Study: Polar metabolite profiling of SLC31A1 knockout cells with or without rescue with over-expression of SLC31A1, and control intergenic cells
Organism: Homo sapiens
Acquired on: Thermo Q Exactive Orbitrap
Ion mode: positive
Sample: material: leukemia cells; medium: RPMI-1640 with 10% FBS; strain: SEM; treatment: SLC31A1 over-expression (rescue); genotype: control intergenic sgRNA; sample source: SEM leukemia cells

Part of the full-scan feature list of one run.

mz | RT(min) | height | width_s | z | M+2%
147.162 | 17.38 | 2.5e5 | 85 | - | -
119.040 | 17.38 | 2.3e5 | 111 | - | -
135.076 | 17.46 | 9.9e5 | 26 | - | -
112.112 | 17.46 | 9.6e5 | 113 | - | -
165.087 | 17.49 | 7.0e5 | 28 | - | -
73.084 | 17.49 | 2.7e5 | 78 | - | -
111.092 | 17.57 | 1.5e6 | 41 | - | -
250.051 | 17.57 | 2.7e5 | 10 | - | -
194.115 | 17.60 | 1.3e6 | 37 | - | -
250.177 | 17.60 | 5.0e5 | 40 | - | -
140.971 | 17.60 | 4.8e5 | 14 | - | -
226.936 | 17.60 | 2.8e5 | 14 | - | -
186.944 | 17.60 | 2.8e5 | 21 | - | -
215.223 | 17.60 | 2.8e5 | 50 | - | -
484.895 | 17.60 | 1.9e5 | 8 | - | -
180.964 | 17.62 | 5.0e5 | 14 | - | -
292.908 | 17.62 | 2.5e5 | 11 | - | -
256.059 | 17.62 | 2.4e5 | 10 | - | -
128.991 | 17.65 | 6.6e5 | 6 | - | -
209.126 | 17.65 | 2.1e5 | 14 | - | -
234.901 | 17.68 | 3.5e5 | 10 | - | -
274.890 | 17.68 | 3.4e5 | 8 | - | -
633.851 | 17.68 | 3.0e5 | 11 | - | -
484.843 | 17.68 | 2.6e5 | 8 | - | -
396.848 | 17.68 | 2.5e5 | 6 | - | -
234.908 | 17.70 | 1.0e6 | 29 | - | -
274.898 | 17.70 | 8.4e5 | 25 | - | -
169.980 | 17.70 | 7.9e5 | 32 | - | -
128.960 | 17.73 | 2.0e6 | 17 | - | -
234.905 | 17.73 | 1.2e6 | 29 | - | -
687.802 | 17.73 | 1.2e6 | 19 | - | -
128.915 | 17.73 | 1.1e6 | 14 | - | -
694.848 | 17.73 | 7.6e5 | 24 | - | -
166.975 | 17.73 | 6.0e5 | 27 | - | -
864.785 | 17.73 | 5.9e5 | 22 | - | -
234.933 | 17.73 | 5.1e5 | 29 | - | -
888.709 | 17.73 | 5.0e5 | 21 | - | -
572.806 | 17.73 | 4.5e5 | 21 | - | -
778.830 | 17.73 | 4.2e5 | 25 | - | -
297.921 | 17.73 | 4.1e5 | 25 | - | -
128.968 | 17.73 | 4.1e5 | 32 | - | -
488.869 | 17.73 | 3.4e5 | 17 | - | -
319.895 | 17.73 | 2.8e5 | 33 | - | -
296.051 | 17.73 | 2.6e5 | 13 | - | -
865.288 | 17.73 | 2.4e5 | 13 | - | -
716.830 | 17.75 | 2.2e6 | 24 | - | -
932.704 | 17.75 | 2.1e6 | 21 | 1 | -
928.759 | 17.75 | 2.0e6 | 21 | 1 | -
884.794 | 17.75 | 1.4e6 | 19 | - | -
950.740 | 17.75 | 1.3e6 | 19 | - | -
813.776 | 17.75 | 1.3e6 | 22 | - | -
274.894 | 17.75 | 1.2e6 | 25 | - | -
637.796 | 17.75 | 1.1e6 | 21 | - | -
169.949 | 17.75 | 9.3e5 | 29 | - | -
128.945 | 17.75 | 8.9e5 | 19 | - | -
762.767 | 17.75 | 8.6e5 | 19 | - | -
780.803 | 17.75 | 8.3e5 | 19 | - | -
968.777 | 17.75 | 7.7e5 | 24 | - | -
583.811 | 17.75 | 7.4e5 | 16 | - | -
340.861 | 17.75 | 7.0e5 | 30 | - | -
889.747 | 17.75 | 7.0e5 | 16 | - | -
504.850 | 17.75 | 6.5e5 | 17 | - | -
700.769 | 17.75 | 6.2e5 | 22 | - | -
355.899 | 17.75 | 4.3e5 | 22 | - | -
332.869 | 17.75 | 4.1e5 | 24 | - | -
106.971 | 17.75 | 3.9e5 | 30 | - | -
342.897 | 17.75 | 3.7e5 | 27 | - | -
899.730 | 17.75 | 3.7e5 | 19 | - | -
210.942 | 17.75 | 3.6e5 | 29 | - | -
340.899 | 17.75 | 3.5e5 | 17 | - | -
252.025 | 17.75 | 3.4e5 | 25 | - | -
727.821 | 17.75 | 3.3e5 | 6 | - | -
708.313 | 17.75 | 2.7e5 | 16 | - | -
274.788 | 17.75 | 2.6e5 | 27 | - | -
77.640 | 17.75 | 2.5e5 | 21 | - | -
77.642 | 17.75 | 2.5e5 | 21 | - | -
234.821 | 17.75 | 2.3e5 | 16 | - | -
542.321 | 17.75 | 2.1e5 | 21 | - | -
822.794 | 17.78 | 2.4e6 | 22 | 1 | -
844.776 | 17.78 | 2.0e6 | 22 | - | -
800.813 | 17.78 | 1.4e6 | 24 | - | -
605.793 | 17.78 | 1.3e6 | 19 | - | -
833.785 | 17.78 | 1.3e6 | 21 | - | -
771.785 | 17.78 | 1.2e6 | 21 | - | -
105.042 | 17.78 | 1.2e6 | 27 | - | -
897.758 | 17.78 | 1.1e6 | 17 | - | -
866.761 | 17.78 | 1.1e6 | 21 | - | -
815.749 | 17.78 | 9.3e5 | 19 | - | -
128.961 | 17.78 | 9.1e5 | 29 | - | -
793.767 | 17.78 | 9.0e5 | 21 | - | -
749.803 | 17.78 | 8.8e5 | 21 | - | -
142.967 | 17.78 | 8.7e5 | 27 | - | -
844.724 | 17.78 | 7.5e5 | 22 | - | -
886.767 | 17.78 | 7.3e5 | 17 | - | -
634.820 | 17.78 | 7.2e5 | 17 | - | -
773.757 | 17.78 | 6.7e5 | 16 | - | -
696.821 | 17.78 | 5.6e5 | 10 | - | -
811.803 | 17.78 | 5.3e5 | 13 | - | -
623.829 | 17.78 | 5.2e5 | 21 | - | -
753.747 | 17.78 | 5.0e5 | 10 | - | -
853.794 | 17.78 | 5.0e5 | 10 | - | -
689.775 | 17.78 | 4.5e5 | 17 | - | -
890.711 | 17.78 | 4.4e5 | 22 | - | -
901.704 | 17.78 | 4.2e5 | 13 | - | -
806.730 | 17.78 | 4.2e5 | 17 | - | -
769.812 | 17.78 | 4.0e5 | 21 | - | -
70.754 | 17.78 | 4.0e5 | 19 | - | -
731.759 | 17.78 | 3.8e5 | 13 | - | -
688.305 | 17.78 | 3.7e5 | 13 | - | -
239.089 | 17.78 | 3.5e5 | 30 | - | -
168.953 | 17.78 | 3.5e5 | 16 | - | -
465.887 | 17.78 | 3.5e5 | 27 | - | -
606.294 | 17.78 | 3.2e5 | 19 | - | -
823.296 | 17.78 | 3.2e5 | 16 | 2 | -
994.703 | 17.78 | 2.9e5 | 19 | - | -
77.643 | 17.78 | 2.9e5 | 19 | - | -
845.757 | 17.78 | 2.5e5 | 10 | - | -
86.974 | 17.78 | 2.1e5 | 16 | - | -
86.973 | 17.78 | 1.9e5 | 16 | - | -
526.832 | 17.81 | 2.2e6 | 24 | - | -
866.729 | 17.81 | 2.1e6 | 19 | - | -
870.703 | 17.81 | 2.0e6 | 19 | - | -
822.744 | 17.81 | 1.3e6 | 24 | - | -
667.793 | 17.81 | 1.2e6 | 17 | - | -
718.803 | 17.81 | 1.2e6 | 21 | - | -
976.668 | 17.81 | 1.0e6 | 24 | - | -
802.785 | 17.81 | 1.0e6 | 17 | - | -
274.923 | 17.81 | 9.5e5 | 27 | - | -
990.760 | 17.81 | 8.8e5 | 21 | - | -
274.935 | 17.81 | 8.1e5 | 27 | - | -
561.829 | 17.81 | 7.5e5 | 19 | - | -
593.832 | 17.81 | 6.9e5 | 25 | 1 | -
846.749 | 17.81 | 6.2e5 | 16 | - | -
857.739 | 17.81 | 5.2e5 | 14 | - | -
73.197 | 17.81 | 4.9e5 | 21 | - | -
817.721 | 17.81 | 4.9e5 | 17 | - | -
919.739 | 17.81 | 4.6e5 | 22 | - | -
286.928 | 17.81 | 4.4e5 | 22 | - | -
423.880 | 17.81 | 4.2e5 | 24 | - | -
209.972 | 17.81 | 3.7e5 | 25 | - | -
73.195 | 17.81 | 3.5e5 | 25 | - | -
668.295 | 17.81 | 3.2e5 | 13 | - | -
845.277 | 17.81 | 3.0e5 | 16 | - | -
510.851 | 17.81 | 2.9e5 | 27 | - | -
70.753 | 17.81 | 2.9e5 | 25 | - | -
80.084 | 17.81 | 2.7e5 | 19 | - | -
80.085 | 17.81 | 2.6e5 | 21 | - | -
84.969 | 17.81 | 2.6e5 | 21 | - | -
89.416 | 17.81 | 2.0e5 | 22 | - | -
464.858 | 17.83 | 1.6e6 | 22 | - | -
656.802 | 17.83 | 1.5e6 | 14 | - | -
791.794 | 17.83 | 1.4e6 | 16 | - | -
541.820 | 17.83 | 1.3e6 | 21 | - | -
855.767 | 17.83 | 1.2e6 | 17 | - | -
678.771 | 17.83 | 1.2e6 | 16 | - | -
711.757 | 17.83 | 1.2e6 | 22 | - | -
751.775 | 17.83 | 1.2e6 | 16 | - | -
729.794 | 17.83 | 1.2e6 | 19 | - | -
234.930 | 17.83 | 1.2e6 | 29 | - | -
625.787 | 17.83 | 1.1e6 | 17 | - | -
824.767 | 17.83 | 1.0e6 | 19 | - | -
888.743 | 17.83 | 1.0e6 | 24 | - | -
709.785 | 17.83 | 1.0e6 | 16 | - | -
707.812 | 17.83 | 9.1e5 | 19 | - | -
292.876 | 17.83 | 6.6e5 | 27 | - | -
784.743 | 17.83 | 6.6e5 | 17 | - | -
128.964 | 17.83 | 5.6e5 | 30 | - | -
972.721 | 17.83 | 5.4e5 | 17 | - | -
959.758 | 17.83 | 5.1e5 | 14 | - | -
487.868 | 17.83 | 5.0e5 | 27 | - | -
859.712 | 17.83 | 5.0e5 | 17 | - | -
941.722 | 17.83 | 3.7e5 | 17 | - | -
140.068 | 17.83 | 3.7e5 | 29 | - | -
398.841 | 17.83 | 3.5e5 | 16 | - | -
235.014 | 17.83 | 3.0e5 | 27 | - | -
921.713 | 17.83 | 3.0e5 | 17 | - | -
814.278 | 17.83 | 2.6e5 | 13 | - | -
75.200 | 17.83 | 2.4e5 | 21 | - | -
422.885 | 17.83 | 2.4e5 | 16 | - | -
89.417 | 17.83 | 2.4e5 | 19 | - | -
77.639 | 17.83 | 2.2e5 | 21 | - | -
82.528 | 17.83 | 2.0e5 | 13 | - | -
212.033 | 17.86 | 1.7e6 | 29 | - | -
848.722 | 17.86 | 1.6e6 | 19 | 1 | -
910.724 | 17.86 | 1.4e6 | 21 | 1 | -
248.931 | 17.86 | 1.3e6 | 29 | - | -
740.785 | 17.86 | 1.1e6 | 21 | - | -
837.730 | 17.86 | 9.5e5 | 16 | - | -
795.739 | 17.86 | 8.3e5 | 13 | - | -
319.903 | 17.86 | 7.9e5 | 25 | - | -
665.821 | 17.86 | 6.8e5 | 17 | - | -
645.811 | 17.86 | 6.3e5 | 22 | - | -
317.916 | 17.86 | 6.1e5 | 27 | - | -
292.921 | 17.86 | 5.7e5 | 22 | - | -
499.829 | 17.86 | 5.5e5 | 17 | - | -
140.959 | 17.86 | 5.3e5 | 25 | - | -
320.904 | 17.86 | 5.2e5 | 27 | - | -
638.797 | 17.86 | 5.1e5 | 19 | - | -
234.902 | 17.86 | 4.3e5 | 17 | - | -
868.730 | 17.86 | 4.1e5 | 19 | - | -
